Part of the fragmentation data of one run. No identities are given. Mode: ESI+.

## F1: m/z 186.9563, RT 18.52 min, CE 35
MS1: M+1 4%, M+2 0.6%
97.0534 (171); 115.0138 (307); 125.0377 (247); 128.9982 (94); 142.1859 (51)
143.0526 (199); 146.0057 (999); 146.9880 (45); 163.8998 (85)

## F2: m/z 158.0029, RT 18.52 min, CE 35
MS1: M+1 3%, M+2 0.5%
107.0664 (296); 117.0341 (999)

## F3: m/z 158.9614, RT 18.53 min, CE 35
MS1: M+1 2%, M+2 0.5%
97.0753 (999); 101.0156 (26); 107.0862 (122); 114.9806 (175); 117.0791 (427)
118.1102 (77); 129.0099 (72)

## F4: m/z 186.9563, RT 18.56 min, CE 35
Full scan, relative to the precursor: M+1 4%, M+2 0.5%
97.0502 (181); 115.0520 (293); 125.0392 (233); 129.0407 (80); 141.9949 (38)
143.0119 (202); 145.9980 (999); 147.0456 (42); 163.9145 (90)

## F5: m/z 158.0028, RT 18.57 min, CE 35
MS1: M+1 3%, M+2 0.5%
107.0506 (288); 117.0067 (999)

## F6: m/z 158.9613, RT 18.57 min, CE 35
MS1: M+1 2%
97.0576 (999); 101.0536 (29); 107.0350 (91); 114.9223 (175); 117.0083 (302)
118.0148 (83); 128.9610 (73)

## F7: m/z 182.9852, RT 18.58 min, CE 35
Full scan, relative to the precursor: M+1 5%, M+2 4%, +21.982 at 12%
139.0464 (53); 142.0140 (999)

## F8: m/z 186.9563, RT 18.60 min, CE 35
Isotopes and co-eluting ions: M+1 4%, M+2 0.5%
97.0388 (158); 115.0013 (290); 125.0235 (227); 129.0867 (84); 143.0107 (181)
145.9461 (999); 146.9814 (43); 163.9226 (90)

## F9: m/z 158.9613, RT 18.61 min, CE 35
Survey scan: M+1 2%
97.0093 (999); 101.0977 (28); 107.0552 (124); 115.0204 (158); 117.0445 (427)
118.0949 (77); 129.0382 (69)

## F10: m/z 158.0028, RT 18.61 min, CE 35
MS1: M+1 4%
107.0785 (291); 117.0399 (999)

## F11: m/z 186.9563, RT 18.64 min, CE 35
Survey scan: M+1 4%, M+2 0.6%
97.0313 (173); 114.9956 (296); 124.9951 (244); 129.0017 (82); 136.0524 (21)
142.1345 (42); 143.0654 (202); 145.9339 (999); 146.9718 (51); 163.9573 (91)

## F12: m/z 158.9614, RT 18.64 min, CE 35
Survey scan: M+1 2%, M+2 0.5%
97.0565 (999); 100.9781 (27); 107.1043 (109); 114.9793 (182); 117.0639 (404)
118.1126 (80); 129.0197 (81)

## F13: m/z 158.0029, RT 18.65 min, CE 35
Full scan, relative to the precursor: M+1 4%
107.0532 (284); 117.0665 (999)

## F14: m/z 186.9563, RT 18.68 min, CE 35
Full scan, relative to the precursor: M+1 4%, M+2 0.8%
97.0543 (178); 115.0301 (294); 125.0131 (257); 129.0000 (91); 142.1539 (45)
142.9914 (190); 145.9401 (999); 147.0295 (41); 163.8928 (99)

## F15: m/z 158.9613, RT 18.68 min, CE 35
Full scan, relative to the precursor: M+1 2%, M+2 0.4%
97.0456 (999); 101.0102 (24); 107.1286 (136); 114.9341 (176); 117.0360 (485)
118.0181 (80); 128.9947 (71)

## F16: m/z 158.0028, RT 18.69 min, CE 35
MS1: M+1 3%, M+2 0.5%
107.0711 (294); 117.0453 (999)

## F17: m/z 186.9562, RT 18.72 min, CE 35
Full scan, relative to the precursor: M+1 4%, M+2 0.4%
97.0690 (187); 115.0111 (277); 125.0147 (247); 129.0402 (81); 142.1600 (47)
143.0374 (195); 146.0028 (999); 147.0222 (45); 163.9734 (91)

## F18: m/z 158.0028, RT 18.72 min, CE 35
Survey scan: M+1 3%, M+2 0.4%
107.0354 (296); 117.0339 (999)

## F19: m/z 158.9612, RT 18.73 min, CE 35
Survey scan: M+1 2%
97.0538 (999); 100.9601 (27); 107.0484 (146); 115.0088 (175); 117.0340 (535)
118.0024 (74); 129.0532 (72)

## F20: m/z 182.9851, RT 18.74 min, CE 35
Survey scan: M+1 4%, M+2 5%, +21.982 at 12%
139.1112 (50); 141.9988 (999)

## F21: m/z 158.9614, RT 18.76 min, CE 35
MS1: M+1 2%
97.0605 (999); 101.0811 (30); 107.0311 (109); 115.0155 (164); 117.0537 (398)
117.9930 (80); 129.0153 (72)

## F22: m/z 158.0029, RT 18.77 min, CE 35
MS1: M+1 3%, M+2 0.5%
107.0256 (290); 117.0459 (999)

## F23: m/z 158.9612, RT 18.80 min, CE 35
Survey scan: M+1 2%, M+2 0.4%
97.0475 (999); 101.0114 (26); 107.0730 (140); 115.0550 (183); 117.0419 (470)
118.0599 (79); 129.0148 (67)

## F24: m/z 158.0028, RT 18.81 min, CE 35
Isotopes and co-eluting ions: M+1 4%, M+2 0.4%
107.0707 (278); 117.0202 (999)

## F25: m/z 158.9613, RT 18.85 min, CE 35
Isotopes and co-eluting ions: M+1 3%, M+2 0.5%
97.0633 (999); 101.0161 (28); 107.0096 (76); 115.0293 (182); 117.0345 (290)
118.0128 (87); 129.1012 (71)

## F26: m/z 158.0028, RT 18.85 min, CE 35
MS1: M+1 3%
107.0546 (230); 117.0406 (999)

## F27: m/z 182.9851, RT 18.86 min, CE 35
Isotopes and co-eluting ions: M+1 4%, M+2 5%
139.0038 (53); 141.9966 (999)

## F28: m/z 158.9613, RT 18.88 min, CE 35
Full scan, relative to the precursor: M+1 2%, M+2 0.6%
97.0520 (999); 101.0731 (30); 107.0359 (124); 114.9723 (189); 117.0569 (457)
118.0137 (82); 128.9845 (72)

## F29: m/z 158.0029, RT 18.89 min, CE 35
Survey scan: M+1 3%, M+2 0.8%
107.0215 (277); 117.0329 (999)

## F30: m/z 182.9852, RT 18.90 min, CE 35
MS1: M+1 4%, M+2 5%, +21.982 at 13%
139.0377 (54); 141.9682 (999)

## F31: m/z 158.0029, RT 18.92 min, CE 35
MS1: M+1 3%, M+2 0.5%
107.0618 (292); 117.0408 (999)

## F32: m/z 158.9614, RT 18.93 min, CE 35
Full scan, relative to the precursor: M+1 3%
97.0594 (999); 101.0212 (28); 107.0454 (146); 114.9529 (189); 117.0205 (493)
118.0478 (83); 129.0973 (68)

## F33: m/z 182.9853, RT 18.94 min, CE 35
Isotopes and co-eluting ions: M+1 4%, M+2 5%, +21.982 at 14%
139.1283 (57); 142.0187 (999); 165.0980 (21)

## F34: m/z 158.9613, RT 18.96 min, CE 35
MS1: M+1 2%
97.0299 (999); 101.0699 (25); 107.0747 (113); 115.0179 (177); 117.0261 (398)
118.0186 (80); 129.0110 (70)

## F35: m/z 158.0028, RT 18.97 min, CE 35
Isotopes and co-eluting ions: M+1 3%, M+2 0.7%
107.0654 (297); 117.0479 (999)

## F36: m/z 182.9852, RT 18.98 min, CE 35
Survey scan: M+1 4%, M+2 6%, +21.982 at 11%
139.0428 (58); 141.9535 (999)

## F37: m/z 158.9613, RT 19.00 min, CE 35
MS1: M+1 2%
97.0475 (999); 101.0564 (27); 107.0443 (99); 115.0205 (186); 117.0495 (362)
118.0113 (77); 128.9790 (71)

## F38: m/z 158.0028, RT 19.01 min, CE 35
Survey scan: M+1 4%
107.0561 (267); 117.0293 (999)

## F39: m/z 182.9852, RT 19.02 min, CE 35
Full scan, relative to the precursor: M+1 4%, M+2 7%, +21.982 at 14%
139.0585 (57); 141.9943 (999)

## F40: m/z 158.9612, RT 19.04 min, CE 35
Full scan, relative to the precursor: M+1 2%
97.0292 (999); 101.1156 (24); 107.0443 (76); 114.9778 (187); 117.0152 (249)
118.0148 (86); 129.0253 (77)

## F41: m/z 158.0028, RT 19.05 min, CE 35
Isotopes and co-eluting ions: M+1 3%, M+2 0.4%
107.0773 (270); 117.0312 (999)

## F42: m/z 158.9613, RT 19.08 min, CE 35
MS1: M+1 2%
97.0527 (999); 101.0554 (31); 107.1109 (98); 115.0252 (178); 117.0441 (353)
118.0317 (77); 129.0909 (80)

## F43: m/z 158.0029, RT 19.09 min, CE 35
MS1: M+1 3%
107.0682 (286); 117.0320 (999)

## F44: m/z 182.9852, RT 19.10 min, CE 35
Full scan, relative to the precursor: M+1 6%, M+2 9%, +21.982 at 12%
139.0912 (59); 141.9887 (999)

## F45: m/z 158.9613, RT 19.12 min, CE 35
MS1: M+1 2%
97.0444 (999); 101.0320 (30); 107.0463 (78); 115.0150 (165); 117.0799 (289)
118.0212 (73); 129.0432 (72)

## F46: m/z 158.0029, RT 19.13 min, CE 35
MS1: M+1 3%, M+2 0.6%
107.0365 (301); 117.0061 (999)

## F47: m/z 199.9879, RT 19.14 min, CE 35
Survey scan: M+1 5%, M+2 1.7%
159.0037 (999); 176.9587 (24)

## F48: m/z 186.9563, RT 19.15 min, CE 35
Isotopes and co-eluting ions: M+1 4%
97.0285 (182); 115.0203 (290); 125.0317 (238); 129.0411 (91); 142.9866 (181)
145.9510 (999); 147.0472 (42); 163.9782 (101)

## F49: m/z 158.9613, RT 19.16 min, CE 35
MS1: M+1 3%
97.0769 (999); 100.9703 (31); 107.0207 (94); 114.9398 (179); 117.0503 (335)
118.0360 (91); 128.9671 (74)

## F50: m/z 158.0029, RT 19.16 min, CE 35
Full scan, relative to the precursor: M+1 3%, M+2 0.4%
107.0727 (290); 117.0224 (999)

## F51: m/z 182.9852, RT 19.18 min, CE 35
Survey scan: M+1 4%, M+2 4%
139.0227 (62); 141.9858 (999)

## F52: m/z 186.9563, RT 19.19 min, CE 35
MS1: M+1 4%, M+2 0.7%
97.0699 (164); 115.0210 (294); 125.0220 (238); 128.9926 (86); 142.9982 (197)
145.9508 (999); 146.9914 (37); 163.8987 (96)

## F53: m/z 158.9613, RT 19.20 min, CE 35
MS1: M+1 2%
97.0366 (999); 101.0428 (31); 114.9671 (189); 117.0521 (418); 118.0179 (74)
128.9924 (76)

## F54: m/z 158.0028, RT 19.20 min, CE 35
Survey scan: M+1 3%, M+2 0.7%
107.0600 (296); 117.0506 (999)

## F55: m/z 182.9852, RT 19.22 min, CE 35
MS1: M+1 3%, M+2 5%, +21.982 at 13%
139.1120 (51); 142.0077 (999); 165.0632 (22)

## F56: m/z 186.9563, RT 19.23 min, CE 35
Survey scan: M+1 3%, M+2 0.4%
97.0673 (166); 114.9781 (296); 125.0076 (222); 128.9678 (84); 136.0865 (21)
142.1269 (51); 143.0266 (184); 145.9779 (999); 147.0310 (40); 163.8968 (92)

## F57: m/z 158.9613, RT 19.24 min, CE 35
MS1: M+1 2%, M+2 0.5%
97.0385 (999); 101.0892 (33); 107.0791 (100); 114.9848 (181); 117.0226 (330)
118.0060 (73); 128.9576 (73)

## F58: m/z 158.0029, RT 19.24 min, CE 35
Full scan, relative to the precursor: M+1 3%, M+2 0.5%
107.0806 (293); 117.0211 (999)

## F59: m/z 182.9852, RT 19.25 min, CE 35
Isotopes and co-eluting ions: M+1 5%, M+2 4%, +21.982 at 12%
139.1023 (56); 142.0062 (999)

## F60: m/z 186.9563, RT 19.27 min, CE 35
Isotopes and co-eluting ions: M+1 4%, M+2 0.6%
97.0743 (173); 115.0146 (277); 124.9997 (234); 129.0048 (84); 143.0052 (196)
145.9704 (999); 147.0878 (41); 163.9202 (90)

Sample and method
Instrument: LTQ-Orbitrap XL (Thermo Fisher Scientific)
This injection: blank injection
Dataset: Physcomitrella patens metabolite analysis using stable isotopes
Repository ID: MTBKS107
